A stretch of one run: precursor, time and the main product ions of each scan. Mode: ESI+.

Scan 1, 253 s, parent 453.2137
(165.0878,14) (167.0682,18) (184.0584,11) (191.1431,18) (209.0811,24) (247.0668,25) (265.0433,25) (266.1415,22) (315.1165,18) (317.1762,15) (332.8960,8) (387.2222,16) (400.9906,21) (420.1483,18) (421.2631,18) (424.9985,12) (432.2354,16) (435.2683,20) (437.2592,12) (451.2631,57) (453.2108,100)

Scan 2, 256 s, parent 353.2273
(151.1082,15) (183.1042,20) (193.0851,13) (237.9113,10) (256.0626,12) (265.0710,16) (283.1360,3) (289.0704,16) (327.0500,11) (327.1312,11) (333.2014,14) (335.2332,18) (337.2163,19) (349.0564,13) (353.2261,100)

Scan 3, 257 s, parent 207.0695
(162.0122,20) (167.0286,25) (167.1018,23) (171.0380,29) (179.0810,23) (191.0825,9) (207.0658,100)

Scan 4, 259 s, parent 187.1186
(145.1004,100) (145.9284,34) (163.1123,96) (164.1779,15) (164.8720,36) (180.9767,45) (181.1262,53) (181.7834,15) (181.9463,49)

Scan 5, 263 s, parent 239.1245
(123.0804,15) (195.9698,23) (222.0805,5) (239.1223,100)

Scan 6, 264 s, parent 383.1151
(141.0497,22) (165.0466,25) (194.0829,25) (202.1083,23) (223.1350,13) (224.0804,23) (235.0945,23) (255.1157,17) (263.0702,12) (265.1387,21) (276.0793,23) (292.0753,9) (294.2659,11) (306.0796,23) (308.0988,16) (328.9643,21) (329.1671,12) (331.2111,13) (333.2098,23) (345.2850,14) (347.1947,37) (365.2814,12) (367.0455,17) (367.2149,31) (367.2789,16) (381.1757,20) (381.2172,29) (383.1130,100)

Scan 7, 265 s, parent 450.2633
(79.0509,5) (124.0813,9) (125.0964,26) (135.0861,20) (179.1055,20) (223.0901,23) (227.1301,23) (229.1332,14) (234.0856,23) (245.1336,100) (247.1387,10) (251.0974,24) (304.9351,23) (333.2003,21) (335.1883,20) (339.1880,22) (341.2277,19) (342.2327,31) (379.2128,16) (391.2140,18) (397.2113,36) (398.2188,9) (413.2144,23) (415.2332,62) (416.2457,24) (447.2977,17) (448.2349,19)

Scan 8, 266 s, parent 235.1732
(86.1030,94) (151.0557,81) (157.9467,33) (171.0327,100) (191.9637,43) (193.0764,59) (217.1050,59)

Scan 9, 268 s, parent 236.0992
(86.1000,100) (97.0974,22) (99.9875,62) (145.0566,38) (193.0478,12) (195.0155,16) (212.9498,7) (213.0527,34) (227.0596,49) (236.1011,60)

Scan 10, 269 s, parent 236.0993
(86.0952,100) (101.0617,92) (139.0576,23) (151.0972,80) (227.0560,58)

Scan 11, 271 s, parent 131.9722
(86.0953,100)

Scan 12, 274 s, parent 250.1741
(249.1460,21) (250.0027,14) (250.1404,24) (250.1790,100)

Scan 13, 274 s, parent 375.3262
(97.0632,10) (183.1295,10) (211.0749,7) (233.0711,12) (257.0376,9) (270.2404,100) (271.2437,11) (289.1324,5) (292.8102,6) (355.0378,12) (357.0029,6) (373.1953,14)

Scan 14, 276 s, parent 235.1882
(84.9604,56) (97.0696,100) (132.9248,46) (173.0159,53) (176.0733,34) (217.1114,46)

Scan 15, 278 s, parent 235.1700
(86.0951,100) (116.9888,43) (152.9448,11) (165.0185,47) (165.0839,39) (189.9935,44) (229.9861,27)

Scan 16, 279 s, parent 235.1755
(86.0957,100) (101.0574,48) (140.9966,63) (212.0123,31) (229.0442,55)

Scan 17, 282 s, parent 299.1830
(97.0967,8) (109.0977,7) (171.0090,8) (207.1419,11) (233.0691,5) (239.2262,9) (251.1072,7) (259.1685,5) (259.2462,10) (261.1875,9) (265.1802,4) (284.8871,7) (291.1524,5) (299.1802,100)

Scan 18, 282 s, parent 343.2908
(95.0841,4) (240.2307,100) (241.2327,20) (246.0444,2) (343.2941,17)

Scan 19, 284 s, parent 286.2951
(183.1764,12) (188.1240,4) (192.9235,11) (200.0184,6) (231.0543,13) (239.0540,10) (240.2341,100) (241.2298,8)

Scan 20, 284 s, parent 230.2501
(173.0462,15) (203.0314,9) (212.2463,19) (230.2500,100)

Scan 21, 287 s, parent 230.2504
(89.0596,13) (129.0496,13) (207.0605,12) (230.2503,100)

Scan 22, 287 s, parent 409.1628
(99.0813,18) (163.1082,7) (191.7697,4) (221.1529,14) (243.0495,16) (246.0733,21) (267.0785,16) (281.0160,12) (290.1003,18) (309.8461,11) (317.2051,13) (359.2490,17) (367.0697,7) (367.1659,18) (389.2115,6) (389.2674,11) (393.2656,12) (409.1684,100)

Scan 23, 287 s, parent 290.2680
(203.1723,79) (217.0623,14) (242.2449,26) (253.0236,53) (288.2508,100)

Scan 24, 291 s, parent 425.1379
(181.0806,17) (273.0610,23) (278.1529,7) (279.2775,13) (324.3321,19) (331.2136,15) (334.1879,27) (341.2339,21) (352.1708,16) (409.2399,5) (423.2301,18) (423.2714,7) (425.1402,100)

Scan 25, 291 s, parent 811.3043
(227.1221,16) (240.1440,9) (247.0556,14) (281.0993,8) (315.1263,10) (409.1512,8) (410.1837,9) (425.1314,100) (425.2109,9) (426.1289,14) (426.1463,15) (427.1446,21) (428.1296,13) (485.1411,7) (500.3105,8) (513.2855,12) (518.2126,11) (523.0344,15) (599.1387,11) (603.1631,8) (624.6870,6) (641.2101,11) (660.9616,10) (711.4052,10) (746.0175,16) (769.4697,6) (789.0390,6) (807.3954,10)

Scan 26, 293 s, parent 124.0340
(95.0491,14) (124.0372,100)

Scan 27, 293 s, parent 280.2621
(84.9569,20) (161.1267,8) (166.0496,10) (195.1312,13) (197.1888,14) (205.9744,17) (218.0361,18) (219.1269,19) (250.2483,41) (264.1162,17) (276.0742,20) (280.2596,100)

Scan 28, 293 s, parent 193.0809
(107.0503,100) (120.0538,64) (153.0709,78) (165.0222,73) (189.0410,85)

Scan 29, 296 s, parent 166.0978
(84.9601,14) (120.0857,15) (124.0857,21) (125.9823,15) (144.0063,23) (162.0124,16) (166.0977,100)

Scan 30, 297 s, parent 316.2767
(94.0654,3) (95.0778,3) (97.0946,3) (121.0989,5) (181.0676,3) (193.1873,3) (195.1025,3) (197.1916,6) (198.1880,4) (213.2044,3) (214.2132,5) (220.2141,2) (234.2091,2) (248.2480,3) (249.2413,4) (250.0763,3) (250.2482,5) (260.2452,6) (261.0640,3) (263.2380,4) (263.9674,3) (269.1921,9) (278.2500,11) (279.2387,3) (280.2622,100) (281.2668,19) (282.8618,3) (298.2748,13) (299.2818,3)

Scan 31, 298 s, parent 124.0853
(124.0384,43) (124.0648,4) (124.0873,100)

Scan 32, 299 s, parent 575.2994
(165.0931,29) (187.1674,26) (189.1116,18) (197.1185,20) (199.0882,20) (209.1128,22) (213.1160,32) (215.1190,30) (227.1234,98) (267.1624,28) (282.1893,23) (285.1942,24) (293.1922,20) (306.1816,31) (320.1032,16) (321.1616,16) (369.1882,62) (383.2144,25) (387.2001,75) (388.2124,18) (389.1708,19) (389.2523,23) (397.2145,27) (401.2180,52) (416.2389,18) (436.9031,25) (448.0929,20) (455.0624,24) (477.2028,17) (539.2759,34) (540.2829,19) (556.3438,23) (557.3010,100) (558.3318,19) (559.3093,22) (572.3936,30)

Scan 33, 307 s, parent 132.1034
(86.0961,46) (132.1015,100)

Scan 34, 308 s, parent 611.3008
(205.1182,9) (211.0946,13) (212.1023,10) (229.2860,3) (256.1271,11) (283.1635,7) (330.9928,3) (331.1601,7) (331.2154,5) (332.1326,7) (341.1913,6) (350.9902,4) (366.1407,7) (391.2299,3) (392.3488,7) (415.1064,9) (415.2588,6) (421.0028,6) (423.1974,10) (437.2183,15) (450.1570,9) (517.3058,9) (551.3869,4) (555.2358,6) (557.3199,6) (557.3571,7) (573.3367,11) (591.3741,6) (607.3322,4) (611.3062,100)

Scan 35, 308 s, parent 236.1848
(87.0984,20) (178.0782,19) (217.0784,16) (231.9323,21) (232.0086,21) (236.1816,100)

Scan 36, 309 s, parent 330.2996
(95.0852,11) (134.9449,5) (200.0271,15) (249.2611,11) (275.2626,9) (282.8843,8) (292.2771,6) (294.2756,100) (295.2674,13) (306.1535,9) (312.2848,30) (313.2947,11) (328.1952,9)

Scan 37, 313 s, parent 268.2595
(96.0878,21) (112.1171,25) (113.0580,13) (125.0300,25) (132.1005,18) (193.0043,11) (208.0458,15) (238.2523,14) (250.2481,25) (268.2606,100)

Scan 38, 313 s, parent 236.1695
(86.0953,100) (87.0944,46) (154.0532,23) (177.0171,31) (190.1508,40) (208.1588,29) (214.9856,46) (217.1558,27) (217.9528,37) (229.9925,51)

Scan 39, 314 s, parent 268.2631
(136.0578,13) (139.0740,12) (209.0810,14) (250.2540,11) (251.1791,8) (268.2667,100)

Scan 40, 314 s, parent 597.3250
(91.0789,3) (206.8979,7) (241.8796,4) (286.1443,11) (286.9582,4) (297.2102,12) (317.0596,8) (326.2249,7) (343.0664,12) (357.1332,9) (377.1829,9) (390.1682,6) (397.2459,8) (405.8040,3) (409.2243,24) (410.2242,19) (411.1510,3) (411.2063,9) (414.1436,18) (425.1371,6) (437.1741,7) (437.2161,7) (438.2059,12) (439.1938,9) (451.3861,8) (495.0778,10) (513.0182,8) (528.0184,5) (539.2960,6) (543.3611,4) (564.3568,5) (594.3425,7) (595.3394,28) (597.3318,100)

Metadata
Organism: Homo sapiens
MS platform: maXis
Preparation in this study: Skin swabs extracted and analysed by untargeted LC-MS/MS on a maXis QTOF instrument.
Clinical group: healthy
Material: skin swab
Data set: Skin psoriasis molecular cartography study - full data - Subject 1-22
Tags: Skin, Psoriasis
